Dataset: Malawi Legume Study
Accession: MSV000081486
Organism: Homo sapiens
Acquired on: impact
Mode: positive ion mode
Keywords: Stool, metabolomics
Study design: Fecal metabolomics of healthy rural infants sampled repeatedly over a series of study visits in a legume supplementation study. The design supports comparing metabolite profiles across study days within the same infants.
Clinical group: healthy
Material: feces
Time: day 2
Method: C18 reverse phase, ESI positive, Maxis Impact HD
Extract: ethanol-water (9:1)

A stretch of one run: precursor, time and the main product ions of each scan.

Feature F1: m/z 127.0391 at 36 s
84.0447 = 51
84.9591 = 475
88.0244 = 72
97.0284 = 42
98.0602 = 61
101.0620 = 68
102.9713 = 239
127.0387 = 999

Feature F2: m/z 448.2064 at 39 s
86.0963 = 84
88.0410 = 70
116.0730 = 90
164.9245 = 93
183.1157 = 107
197.1036 = 93
240.1716 = 79
276.0743 = 76
278.8780 = 104
280.2353 = 76
315.0418 = 81
318.1843 = 115
328.9583 = 90
337.1648 = 79
350.9833 = 93
394.9496 = 90
401.9951 = 73
448.2064 = 999

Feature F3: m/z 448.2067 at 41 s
87.0942 = 97
156.9748 = 97
175.1139 = 129
196.1504 = 129
204.0829 = 88
215.0750 = 79
232.1055 = 111
256.0847 = 94
284.2088 = 82
306.1362 = 100
357.8651 = 108
375.1587 = 82
394.3581 = 82
400.1638 = 97
430.1948 = 149
440.0419 = 135
441.6706 = 79
448.2069 = 999

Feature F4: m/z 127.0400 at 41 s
84.9594 = 572
85.9637 = 34
99.0058 = 34
102.9695 = 86
109.0253 = 50
110.8719 = 39
127.0399 = 999

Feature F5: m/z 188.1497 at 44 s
86.0982 = 999
86.9755 = 144
87.0978 = 144
90.0491 = 166
91.9576 = 182
113.9643 = 199
114.0916 = 651
118.9611 = 155
128.1039 = 502
129.0636 = 160
129.1119 = 182
132.9842 = 171
145.1317 = 596
148.9509 = 144
163.9378 = 132
171.1178 = 138
181.9571 = 326
188.1511 = 491

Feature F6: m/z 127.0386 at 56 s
84.9604 = 243
100.0451 = 42
102.9712 = 144
120.9797 = 57
123.0315 = 41
127.0395 = 999

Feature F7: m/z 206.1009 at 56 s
118.0671 = 124
132.0803 = 49
142.0676 = 21
143.0746 = 42
144.0807 = 129
146.0598 = 351
147.0635 = 36
159.0938 = 79
170.0598 = 22
188.0708 = 999
189.0739 = 116

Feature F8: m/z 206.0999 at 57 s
115.0542 = 34
118.0650 = 109
130.0640 = 39
132.0808 = 46
142.0599 = 29
143.0718 = 32
144.0801 = 117
146.0597 = 382
147.0633 = 39
159.0927 = 81
188.0712 = 999
189.0765 = 124

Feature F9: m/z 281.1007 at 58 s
84.0434 = 131
101.0635 = 87
120.0658 = 125
131.0956 = 82
136.0623 = 999
137.0560 = 87
146.9126 = 73
150.0580 = 98
162.0412 = 779
163.0453 = 117
163.1094 = 76
203.0136 = 82
220.2116 = 76
234.9955 = 87
258.0686 = 76
266.9257 = 95
278.3484 = 79
281.1031 = 620

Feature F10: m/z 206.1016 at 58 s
117.0588 = 22
118.0645 = 123
132.0809 = 44
142.0640 = 34
143.0739 = 55
144.0827 = 157
146.0602 = 380
159.0925 = 61
170.0622 = 71
188.0702 = 999
189.0733 = 135

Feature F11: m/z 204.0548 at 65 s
114.9751 = 48
116.9918 = 36
117.0726 = 40
119.0728 = 48
131.0596 = 42
132.0817 = 73
138.9936 = 48
142.9053 = 38
143.0715 = 52
144.0830 = 126
144.9739 = 32
146.0593 = 369
159.0907 = 191
163.0063 = 52
170.0668 = 69
186.0730 = 67
188.0719 = 999
189.0674 = 34

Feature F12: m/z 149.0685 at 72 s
78.9889 = 375
88.0120 = 437
88.9524 = 500
105.0306 = 765
122.0208 = 484
130.0517 = 999
132.0033 = 796

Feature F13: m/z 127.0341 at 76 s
81.0642 = 173
84.0366 = 233
84.9601 = 999
102.9697 = 500
112.9676 = 213

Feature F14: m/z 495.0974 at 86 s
140.0677 = 134
162.0525 = 94
162.1272 = 134
207.0577 = 104
209.0418 = 141
227.0346 = 114
245.0305 = 288
298.7353 = 101
299.9748 = 101
312.9986 = 97
361.0628 = 999
362.0421 = 215
362.0634 = 191
365.0513 = 154
379.0785 = 121
411.4631 = 104
416.0983 = 101
420.6611 = 137

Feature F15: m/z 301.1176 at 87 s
133.0193 = 84
152.0648 = 70
156.0312 = 70
170.0494 = 92
170.0991 = 87
175.0399 = 73
182.0894 = 89
187.0238 = 75
198.9776 = 78
221.0925 = 100
240.1273 = 78
249.8678 = 73
263.0463 = 81
276.2622 = 87
277.0979 = 78
285.0452 = 73
299.0664 = 73
301.1214 = 999

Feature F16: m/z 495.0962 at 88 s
130.0986 = 123
162.9937 = 87
167.0393 = 94
183.0327 = 107
190.9959 = 78
245.0322 = 268
274.9986 = 87
280.0995 = 97
314.1988 = 74
316.8543 = 78
333.0321 = 103
343.0471 = 165
361.0164 = 100
361.0609 = 999
362.0668 = 191
363.0644 = 74
379.9979 = 107
384.0805 = 81

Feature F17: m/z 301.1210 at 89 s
93.0730 = 123
108.0504 = 66
140.0734 = 51
224.9914 = 78
226.9979 = 114
227.0209 = 69
231.0257 = 72
233.0305 = 84
252.0101 = 51
257.0514 = 66
260.0105 = 87
270.8398 = 51
275.9783 = 54
277.0183 = 54
280.9987 = 99
281.6890 = 102
283.1075 = 54
301.1203 = 999

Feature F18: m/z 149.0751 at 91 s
99.0017 = 208
105.0336 = 999
108.0516 = 324
113.9401 = 272
116.9703 = 259
122.0191 = 247
130.0114 = 311
130.0494 = 285

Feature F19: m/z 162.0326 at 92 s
84.9621 = 999
95.0866 = 536
98.9931 = 512
107.0235 = 487
116.0521 = 390
121.9730 = 390
127.0378 = 561
131.0462 = 390
151.0417 = 487

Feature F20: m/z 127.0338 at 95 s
84.9591 = 999
97.0263 = 59
98.0580 = 49
99.0446 = 82
101.0145 = 70
102.9733 = 106
105.0014 = 95
108.0422 = 77
113.9605 = 75
116.9695 = 41
118.0338 = 82
120.9692 = 57

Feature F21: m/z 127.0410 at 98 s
84.9599 = 253
85.9623 = 74
102.9744 = 84
115.9452 = 58
127.0389 = 999

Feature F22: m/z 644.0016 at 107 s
281.0295 = 67
313.3449 = 73
320.9586 = 73
342.0657 = 67
355.8158 = 81
429.9494 = 67
445.9893 = 61
453.0648 = 75
468.9411 = 103
479.0080 = 98
481.2244 = 106
486.9995 = 106
512.1183 = 70
546.8112 = 78
567.8883 = 75
614.4803 = 67
622.0055 = 78
644.0098 = 999

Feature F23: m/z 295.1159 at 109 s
84.0812 = 67
129.1008 = 72
136.0771 = 100
150.0775 = 999
151.0802 = 115
152.9818 = 69
179.1191 = 77
186.1045 = 59
189.0087 = 61
200.0577 = 72
207.0908 = 79
217.1327 = 72
219.1126 = 59
224.0451 = 67
242.9373 = 67
246.9949 = 77
274.0685 = 90
295.1120 = 128

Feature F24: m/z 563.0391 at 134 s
112.0146 = 27
115.0867 = 31
145.0984 = 34
156.0130 = 48
203.0793 = 29
208.0419 = 30
261.1483 = 27
271.0343 = 130
279.0157 = 28
293.0140 = 999
294.0213 = 173
295.0127 = 113
311.0251 = 51
330.0762 = 27
363.0170 = 29
423.4637 = 26
426.6559 = 26
477.9871 = 29

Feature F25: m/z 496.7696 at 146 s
147.0409 = 999
158.0959 = 474
173.1356 = 525
212.1748 = 576
228.8692 = 508
251.1260 = 643
266.1099 = 593
271.0985 = 508
283.9069 = 474
342.9811 = 474
354.2231 = 559
357.0909 = 762
377.8431 = 576
399.6556 = 542
399.8471 = 491
409.9664 = 491
468.2855 = 542
494.2984 = 677

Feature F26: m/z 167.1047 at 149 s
84.9353 = 89
84.9596 = 866
100.9893 = 46
105.9640 = 108
108.0074 = 70
124.0874 = 81
125.9843 = 398
143.9980 = 287
160.9889 = 46
161.9960 = 108
167.1040 = 999

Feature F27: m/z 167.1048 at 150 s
84.0459 = 34
84.9609 = 121
102.9712 = 85
111.0436 = 19
115.0158 = 23
120.0795 = 30
120.9693 = 32
125.9870 = 194
126.9893 = 39
143.9954 = 138
148.0396 = 27
151.0082 = 21
152.9660 = 18
153.0754 = 33
162.0117 = 45
167.1044 = 999

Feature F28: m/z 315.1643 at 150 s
128.0706 = 88
129.1026 = 46
136.0762 = 49
140.1018 = 46
149.0607 = 999
157.1343 = 60
182.0850 = 47
185.1344 = 128
200.1378 = 53
215.0612 = 47
268.1446 = 61
269.9646 = 53
271.0026 = 63
276.1146 = 60
286.1157 = 51
298.1319 = 58
302.1409 = 60
315.1634 = 133

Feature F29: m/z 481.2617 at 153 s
170.0647 = 56
181.0947 = 49
187.0369 = 58
201.0121 = 42
219.0783 = 58
238.0742 = 51
250.0436 = 44
252.9574 = 49
271.1634 = 42
329.2372 = 47
337.1161 = 79
401.4805 = 49
423.9142 = 47
450.5471 = 58
463.1308 = 46
479.2579 = 65
479.2854 = 58
481.2634 = 999

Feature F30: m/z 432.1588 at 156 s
86.0968 = 158
139.0816 = 156
185.1265 = 64
186.0750 = 90
216.1040 = 71
229.1244 = 64
244.9513 = 79
256.1126 = 66
267.1387 = 139
276.0202 = 103
295.9866 = 90
302.0995 = 88
321.6554 = 103
375.2256 = 68
390.0118 = 73
427.2585 = 94
430.2744 = 122
432.1633 = 999

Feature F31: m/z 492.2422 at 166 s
102.0946 = 97
182.0686 = 97
207.0587 = 91
235.1305 = 103
278.0852 = 133
288.1233 = 87
292.1098 = 106
320.1166 = 112
338.0495 = 91
361.1472 = 106
379.1601 = 697
379.8455 = 87
380.1567 = 136
477.2215 = 106
481.2856 = 91
482.2414 = 94
489.2593 = 94
492.2438 = 999

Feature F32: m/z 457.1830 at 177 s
120.0835 = 45
136.0789 = 65
141.1067 = 47
164.0697 = 157
167.0279 = 42
187.1429 = 42
200.0851 = 81
271.0841 = 83
286.0922 = 50
293.9758 = 50
298.0622 = 49
322.3123 = 45
329.8904 = 43
332.1007 = 999
333.1068 = 213
361.1601 = 43
390.9816 = 43
414.9196 = 45

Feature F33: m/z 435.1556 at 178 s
86.0976 = 120
124.0756 = 83
191.0297 = 80
208.0922 = 77
262.0143 = 83
262.1571 = 88
263.1402 = 185
267.1258 = 74
301.1404 = 91
342.8998 = 88
375.1075 = 80
378.1522 = 91
379.0841 = 102
385.9840 = 91
387.2446 = 114
391.2157 = 94
397.0596 = 94
435.1577 = 999

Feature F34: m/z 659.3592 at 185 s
129.1044 = 125
131.0813 = 75
158.0659 = 101
175.0692 = 94
226.1548 = 236
228.0978 = 132
229.1549 = 787
242.1143 = 90
247.1175 = 78
307.1332 = 75
315.1296 = 104
325.2268 = 75
527.0144 = 87
530.1756 = 75
545.2803 = 115
553.9686 = 101
601.1339 = 80
659.3567 = 999

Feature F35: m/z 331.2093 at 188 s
86.0972 = 29
103.9840 = 33
137.1340 = 27
149.0564 = 94
155.0828 = 28
159.0954 = 28
170.1181 = 26
175.1065 = 28
186.9437 = 31
189.0161 = 26
195.0267 = 32
210.9737 = 35
237.0585 = 26
284.1142 = 29
286.9371 = 32
303.1223 = 34
329.1909 = 128
331.2112 = 999

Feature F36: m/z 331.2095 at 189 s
93.0676 = 16
143.1155 = 15
149.0604 = 81
150.0409 = 16
172.0320 = 16
178.0900 = 14
186.9936 = 15
221.0490 = 15
226.1491 = 22
271.1408 = 16
271.7436 = 17
273.1385 = 13
289.1492 = 16
313.2367 = 18
317.1515 = 17
321.9195 = 15
329.1968 = 107
331.2102 = 999

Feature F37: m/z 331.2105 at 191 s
109.0821 = 19
110.0499 = 19
132.1049 = 37
149.0638 = 51
163.0846 = 21
196.9894 = 19
212.0036 = 22
235.0800 = 21
261.0639 = 22
263.9982 = 24
278.1220 = 25
278.9008 = 22
307.0243 = 21
318.0807 = 28
319.1714 = 25
319.9677 = 19
329.1967 = 104
331.2108 = 999

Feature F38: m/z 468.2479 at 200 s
120.0788 = 104
211.1204 = 133
229.1581 = 136
230.0274 = 98
273.0095 = 115
285.1594 = 396
286.1569 = 118
343.1524 = 156
343.9474 = 95
344.1729 = 589
345.1757 = 188
353.2013 = 165
396.8813 = 95
398.3048 = 133
409.7733 = 110
416.1902 = 101
466.2202 = 159
468.2473 = 999

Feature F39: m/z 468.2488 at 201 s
99.0439 = 64
160.0708 = 64
211.1265 = 82
237.1459 = 72
258.2084 = 82
263.1243 = 64
270.1364 = 139
271.1555 = 92
285.1588 = 129
317.9227 = 80
343.1668 = 115
344.1361 = 78
344.1725 = 480
345.1841 = 223
375.2834 = 80
428.7164 = 82
466.2347 = 94
468.2518 = 999

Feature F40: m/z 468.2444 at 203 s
86.0957 = 101
120.0822 = 63
143.1204 = 77
173.1013 = 99
180.1034 = 77
211.1219 = 197
222.2536 = 62
261.9505 = 67
270.1428 = 63
283.1374 = 65
285.1569 = 320
301.1823 = 67
343.1667 = 195
344.1708 = 684
345.1857 = 113
365.0380 = 77
466.2490 = 99
468.2484 = 999

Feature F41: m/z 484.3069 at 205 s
144.0866 = 68
148.0092 = 58
149.1394 = 74
183.1169 = 109
189.1667 = 62
204.9304 = 64
216.1594 = 66
233.9969 = 62
234.1422 = 117
235.1432 = 62
269.1843 = 58
273.9787 = 62
340.0916 = 80
369.6886 = 66
438.0158 = 88
438.2957 = 58
466.3186 = 58
484.3066 = 999

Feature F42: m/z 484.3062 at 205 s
99.9839 = 39
121.0824 = 39
145.1031 = 55
182.1305 = 41
194.1201 = 106
233.1397 = 38
234.1505 = 49
285.0540 = 44
303.1698 = 50
313.1511 = 69
337.1040 = 43
364.2282 = 47
449.9575 = 43
464.1899 = 39
465.8574 = 42
477.8960 = 55
482.2929 = 100
484.3038 = 999

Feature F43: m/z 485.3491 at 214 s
143.1073 = 838
157.0913 = 628
163.1133 = 644
177.0197 = 612
180.1004 = 580
186.0699 = 564
197.1344 = 661
227.1501 = 822
279.2049 = 902
281.1923 = 741
312.1539 = 789
352.0920 = 676
363.2543 = 628
375.2621 = 564
376.0960 = 628
395.2906 = 644
413.3114 = 999
446.8577 = 612

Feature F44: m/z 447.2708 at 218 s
180.1129 = 75
186.9238 = 70
188.9221 = 80
215.0599 = 72
218.9452 = 65
224.0876 = 122
231.1636 = 87
287.1364 = 82
287.2146 = 72
288.0753 = 87
323.1004 = 65
331.2125 = 77
352.1346 = 107
371.2110 = 67
387.2160 = 85
404.2163 = 82
445.2361 = 89
447.2700 = 999

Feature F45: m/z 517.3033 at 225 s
126.0228 = 84
199.1499 = 69
208.0620 = 70
211.1474 = 36
213.1635 = 36
227.1438 = 76
227.1825 = 74
319.2428 = 64
337.2547 = 223
338.2558 = 76
462.2675 = 999
463.2713 = 251
464.2661 = 80
480.2781 = 332
481.2796 = 92
482.2799 = 44
498.2856 = 118
499.2885 = 39

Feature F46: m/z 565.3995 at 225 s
81.0695 = 121
89.0569 = 95
137.0662 = 87
159.1166 = 121
175.1204 = 118
307.1131 = 113
459.7722 = 92
463.2220 = 87
516.3235 = 105
524.2296 = 141
529.0145 = 90
543.1891 = 123
554.2543 = 121
554.6255 = 126
562.2835 = 92
563.3094 = 92
563.3488 = 213
565.3965 = 999

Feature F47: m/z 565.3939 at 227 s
133.0881 = 377
146.0911 = 83
183.1150 = 81
185.1317 = 88
199.1249 = 91
209.1332 = 103
249.1740 = 81
274.1344 = 103
323.1894 = 93
355.2972 = 88
408.2137 = 91
467.3328 = 91
525.1706 = 135
543.2029 = 113
563.2502 = 91
563.3201 = 132
563.3516 = 159
565.3924 = 999

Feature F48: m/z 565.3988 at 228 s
107.0854 = 86
133.0838 = 104
158.0953 = 76
159.0912 = 67
175.1190 = 114
277.0619 = 63
288.0980 = 58
301.1506 = 90
337.1035 = 58
343.1722 = 83
353.1841 = 72
381.2294 = 72
427.2234 = 60
497.7483 = 91
525.2438 = 63
562.2928 = 77
563.3372 = 157
565.3980 = 999

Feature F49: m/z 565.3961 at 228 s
89.0617 = 90
180.1102 = 57
212.1299 = 52
253.9992 = 62
263.0668 = 59
283.8005 = 57
295.2317 = 62
335.0609 = 54
388.0216 = 62
494.3434 = 54
539.3080 = 64
542.6004 = 90
543.1970 = 84
551.4312 = 55
562.3397 = 72
562.4308 = 77
563.3591 = 176
565.3922 = 999

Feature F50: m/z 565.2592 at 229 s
133.1105 = 237
171.2228 = 196
173.1251 = 335
216.1800 = 202
243.1747 = 185
249.0837 = 185
268.7415 = 231
286.0574 = 185
289.1300 = 214
371.2531 = 347
384.1143 = 185
442.1107 = 220
444.6545 = 341
482.1628 = 214
562.3410 = 191
563.3271 = 318
563.3698 = 352
565.2655 = 999

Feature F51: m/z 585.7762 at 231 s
95.0851 = 70
164.0699 = 69
203.1818 = 59
225.1410 = 87
237.0284 = 148
279.0613 = 64
343.1675 = 999
400.1716 = 65
423.0772 = 109
423.3704 = 62
441.0912 = 83
497.0863 = 226
565.2611 = 599
565.7640 = 364
566.2645 = 126
566.7739 = 77
574.2728 = 174
574.7824 = 115

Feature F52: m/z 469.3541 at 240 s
115.0778 = 201
125.0963 = 198
211.1511 = 178
253.1950 = 459
255.2089 = 451
293.2254 = 221
301.2556 = 261
355.2621 = 617
373.2818 = 218
379.2968 = 465
397.3079 = 999
415.3223 = 514
416.3424 = 241
433.3358 = 428
434.3330 = 178
451.3488 = 327
453.2290 = 204
469.3590 = 663

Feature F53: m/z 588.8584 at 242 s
80.0560 = 53
89.0596 = 34
102.0664 = 33
133.0821 = 63
154.9345 = 36
164.0747 = 67
164.1091 = 34
177.1182 = 38
225.1432 = 36
283.1453 = 44
343.1659 = 999
344.1704 = 150
345.1749 = 35
464.2209 = 87
465.2217 = 38
467.2340 = 61
512.3742 = 33
587.2922 = 55

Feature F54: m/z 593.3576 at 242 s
133.0864 = 64
164.0720 = 61
177.1147 = 61
211.1237 = 85
225.1366 = 37
343.1675 = 999
344.1666 = 275
345.1784 = 41
411.2247 = 38
413.2366 = 41
466.2355 = 49
467.2416 = 60
494.1998 = 39
511.2070 = 69
529.2184 = 66
590.3090 = 60
591.2516 = 39
591.3191 = 624

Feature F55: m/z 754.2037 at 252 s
80.0543 = 216
89.0601 = 999
124.0819 = 412
131.0693 = 122
133.0868 = 753
146.0943 = 124
155.0954 = 170
177.1104 = 430
199.1264 = 267
212.1401 = 134
221.1385 = 274
243.1531 = 467
265.1684 = 249
276.1562 = 124
324.2105 = 131
353.2318 = 115
395.2180 = 120
752.6898 = 136

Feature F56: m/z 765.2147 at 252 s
89.0586 = 999
111.0736 = 130
117.0931 = 197
124.0814 = 121
131.0614 = 113
133.0856 = 854
146.0924 = 150
147.1009 = 133
175.1016 = 266
177.1132 = 635
221.1360 = 371
265.1605 = 256
276.1543 = 153
295.1747 = 135
298.1716 = 118
342.1900 = 177
441.2732 = 116
602.3000 = 143

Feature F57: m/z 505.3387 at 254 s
80.0270 = 27
80.0529 = 52
89.0615 = 31
90.0648 = 29
104.0315 = 24
133.0874 = 108
155.0985 = 24
168.1068 = 27
177.1175 = 26
190.0993 = 41
193.0645 = 24
353.2474 = 43
366.9904 = 36
371.2380 = 28
379.7238 = 26
481.2495 = 34
503.3061 = 41
505.3348 = 999

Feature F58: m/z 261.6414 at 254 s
147.1156 = 187
154.0676 = 167
169.0738 = 298
182.0781 = 180
189.0874 = 118
191.0844 = 239
205.1114 = 118
214.1131 = 206
218.1308 = 190
223.1181 = 573
232.1240 = 999
240.1198 = 167
241.0693 = 138
241.1310 = 930
249.1294 = 265
250.1380 = 347
258.1195 = 147
259.1386 = 170

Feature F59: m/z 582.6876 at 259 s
80.0548 = 274
87.0426 = 170
89.0586 = 759
102.0669 = 367
111.0696 = 86
124.0803 = 434
133.0842 = 999
146.0926 = 341
155.0979 = 229
166.0891 = 163
168.1037 = 191
175.0919 = 112
177.1109 = 679
188.1037 = 88
190.1203 = 130
199.1252 = 162
221.1364 = 233
243.1469 = 102

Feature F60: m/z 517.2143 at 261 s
83.0390 = 53
89.0577 = 159
102.0669 = 301
124.0780 = 145
133.0836 = 180
142.9357 = 999
144.0758 = 56
166.0859 = 51
175.0842 = 93
177.1060 = 162
219.0911 = 61
247.1646 = 80
277.1389 = 51
327.2096 = 55
357.2628 = 60
403.2674 = 55
511.6564 = 55
517.2120 = 383

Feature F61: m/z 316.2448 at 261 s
85.0277 = 353
86.0301 = 53
105.0310 = 55
146.1101 = 46
149.0585 = 493
150.0577 = 44
195.7968 = 35
245.1509 = 35
249.0896 = 31
257.1713 = 37
270.8601 = 29
288.1431 = 28
292.1641 = 28
299.1053 = 28
299.1458 = 38
299.2025 = 54
302.9181 = 30
316.2452 = 999

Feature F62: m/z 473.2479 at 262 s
119.0849 = 41
133.0988 = 63
135.1161 = 50
147.1115 = 100
149.1317 = 50
161.1303 = 37
163.1471 = 66
193.1164 = 42
195.1304 = 38
201.1614 = 52
215.1726 = 36
247.1660 = 81
275.1942 = 103
321.2544 = 44
357.2731 = 999
358.2785 = 349
359.2830 = 74
375.2787 = 83

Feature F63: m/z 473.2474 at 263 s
121.0989 = 54
133.1001 = 44
147.1145 = 56
149.1303 = 45
161.1308 = 76
163.1478 = 57
175.1100 = 27
181.1143 = 29
195.1359 = 32
207.1375 = 59
215.1626 = 31
275.1968 = 57
289.2238 = 33
357.2715 = 999
358.2754 = 353
359.2795 = 54
375.2841 = 119
376.2876 = 57

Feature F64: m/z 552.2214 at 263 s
89.0585 = 143
124.0799 = 118
133.0840 = 163
146.0920 = 106
155.0972 = 63
177.1094 = 136
395.2158 = 134
413.2287 = 292
414.2289 = 63
431.2418 = 125
493.1864 = 171
494.1900 = 67
511.1967 = 295
512.2000 = 87
529.2058 = 999
530.2099 = 336
531.2075 = 138
552.2225 = 61

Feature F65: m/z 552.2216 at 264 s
89.0591 = 113
102.0659 = 50
133.0838 = 74
155.0967 = 37
177.1098 = 50
395.2179 = 156
396.2227 = 40
413.2323 = 270
414.2329 = 80
431.2412 = 116
449.2491 = 39
493.1835 = 171
511.1951 = 279
512.1951 = 61
529.2055 = 999
530.2092 = 290
531.2078 = 100
552.2234 = 33

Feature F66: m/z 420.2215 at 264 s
130.0641 = 197
164.0625 = 32
166.0827 = 182
180.0947 = 50
187.0663 = 36
197.1165 = 34
221.1066 = 50
236.1194 = 37
249.1351 = 82
253.1044 = 32
291.1694 = 107
293.1707 = 37
295.0803 = 36
295.1410 = 999
296.1418 = 104
303.1690 = 41
357.2969 = 45
401.3016 = 33

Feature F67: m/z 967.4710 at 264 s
181.1172 = 32
357.2285 = 31
357.2764 = 66
358.2755 = 52
379.2524 = 47
397.2643 = 999
398.2688 = 438
415.2769 = 96
490.2766 = 28
495.2324 = 94
496.2361 = 60
529.1980 = 36
757.0748 = 25
773.5461 = 25
861.9418 = 25
869.5027 = 56
887.5090 = 30
967.4683 = 185

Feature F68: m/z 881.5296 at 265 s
133.1002 = 35
135.1140 = 35
147.1138 = 34
159.1160 = 39
195.1323 = 43
337.2502 = 46
338.2560 = 64
355.2581 = 620
356.2620 = 229
357.2718 = 110
373.2685 = 999
374.2726 = 201
375.2737 = 68
391.2802 = 116
392.2772 = 72
409.2886 = 440
410.2928 = 113
783.5674 = 49

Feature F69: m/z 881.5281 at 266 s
159.1124 = 95
161.1303 = 139
213.1574 = 51
215.1764 = 52
221.1523 = 49
337.2482 = 133
355.2578 = 914
356.2624 = 184
357.2736 = 71
367.2901 = 70
373.2686 = 999
374.2709 = 320
385.3054 = 199
391.2767 = 144
403.3122 = 108
409.2899 = 611
410.2895 = 114
801.5736 = 60

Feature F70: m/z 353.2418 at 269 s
123.0743 = 87
147.1160 = 152
149.1233 = 90
159.0133 = 93
159.1141 = 127
161.1233 = 93
170.1068 = 99
173.1261 = 99
195.0454 = 93
196.1220 = 102
207.1318 = 93
209.1307 = 149
225.1583 = 99
227.1402 = 121
335.2291 = 428
344.2059 = 96
348.8597 = 102
353.2397 = 999

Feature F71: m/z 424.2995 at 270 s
145.0970 = 67
159.1168 = 67
229.1540 = 82
234.0815 = 67
237.1626 = 79
253.1903 = 89
259.1599 = 110
304.1832 = 77
335.2295 = 100
353.2378 = 260
354.2515 = 112
355.2539 = 82
371.1832 = 67
371.2531 = 999
372.2520 = 210
373.2736 = 77
389.2673 = 94
424.2963 = 372

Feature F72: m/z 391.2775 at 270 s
119.0835 = 95
133.0979 = 98
145.0995 = 133
147.1150 = 114
159.1151 = 173
161.1299 = 109
207.1328 = 117
231.1709 = 114
259.1710 = 92
261.1788 = 89
353.2394 = 264
354.2450 = 143
355.2585 = 999
356.2626 = 310
371.2542 = 807
372.2567 = 270
373.2669 = 783
374.2739 = 216

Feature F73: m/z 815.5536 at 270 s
159.1147 = 47
161.1306 = 52
213.1612 = 33
245.1549 = 28
247.1657 = 62
259.1708 = 30
261.1819 = 39
337.2434 = 47
353.2424 = 49
355.2571 = 671
356.2626 = 160
371.2524 = 254
372.2527 = 54
373.2687 = 999
374.2707 = 170
391.2782 = 55
799.5549 = 49
815.5477 = 33

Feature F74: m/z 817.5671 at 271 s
199.1455 = 26
213.1617 = 44
227.1763 = 23
245.1496 = 42
247.1662 = 22
337.2469 = 41
355.2574 = 999
356.2607 = 272
357.2633 = 35
373.2676 = 692
374.2711 = 190
375.2739 = 30
391.2776 = 62
799.5567 = 89
800.5605 = 49
817.5667 = 276
